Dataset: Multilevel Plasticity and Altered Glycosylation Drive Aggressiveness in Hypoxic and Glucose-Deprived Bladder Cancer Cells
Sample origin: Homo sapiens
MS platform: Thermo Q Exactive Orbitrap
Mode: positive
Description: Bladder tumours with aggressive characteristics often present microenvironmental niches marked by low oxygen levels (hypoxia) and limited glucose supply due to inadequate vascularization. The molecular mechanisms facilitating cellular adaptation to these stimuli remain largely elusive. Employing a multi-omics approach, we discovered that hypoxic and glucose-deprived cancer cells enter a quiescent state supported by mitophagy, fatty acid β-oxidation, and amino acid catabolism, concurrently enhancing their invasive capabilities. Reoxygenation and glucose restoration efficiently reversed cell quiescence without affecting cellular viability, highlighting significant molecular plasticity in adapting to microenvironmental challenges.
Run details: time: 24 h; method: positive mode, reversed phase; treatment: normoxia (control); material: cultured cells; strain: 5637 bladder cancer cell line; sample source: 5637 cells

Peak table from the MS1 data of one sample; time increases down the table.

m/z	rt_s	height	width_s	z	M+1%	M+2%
424.363	621	5.6e4	16	-	-	-
333.300	623	8.2e4	61	-	-	-
174.136	623	5.4e4	92	-	-	-
558.503	623	5.2e4	91	-	-	-
136.065	625	3.3e5	9	-	-	-
534.503	625	1.4e5	169	-	-	-
389.268	625	1.3e5	7	-	-	-
546.503	625	8.6e4	199	-	-	-
174.189	625	5.6e4	24	-	-	-
131.069	625	4.1e4	8	-	-	-
136.012	626	2.1e5	18	-	-	-
271.188	626	2.0e5	81	-	-	-
522.503	626	1.6e5	168	-	-	-
540.550	626	8.4e4	164	-	-	-
229.141	626	7.0e4	60	-	-	-
270.315	626	5.7e4	34	-	-	-
207.159	626	4.6e4	5	-	-	-
136.038	627	1.5e5	22	-	-	-
311.258	627	1.3e5	19	-	-	-
136.013	629	2.2e5	24	-	-	-
497.490	629	8.5e4	164	-	-	-
585.546	629	6.6e4	30	-	-	-
607.528	629	6.0e4	13	-	-	-
136.030	630	2.4e5	24	-	-	-
136.003	630	1.7e5	9	-	-	-
556.512	630	4.4e4	13	-	-	-
259.190	631	1.9e5	11	-	-	-
520.488	631	1.5e5	181	-	-	-
518.472	631	1.2e5	164	1	47	-
241.179	631	7.8e4	8	-	-	-
560.518	631	7.6e4	146	-	-	-
297.279	631	6.9e4	24	-	-	-
511.506	631	5.9e4	124	-	-	-
185.117	631	5.8e4	7	-	-	-
595.530	631	5.4e4	28	-	-	-
556.462	631	5.0e4	17	-	-	-
509.491	633	8.6e4	161	-	-	-
609.544	633	5.1e4	17	-	-	-
425.287	634	2.2e5	7	-	-	-
403.305	634	2.1e5	7	-	-	-
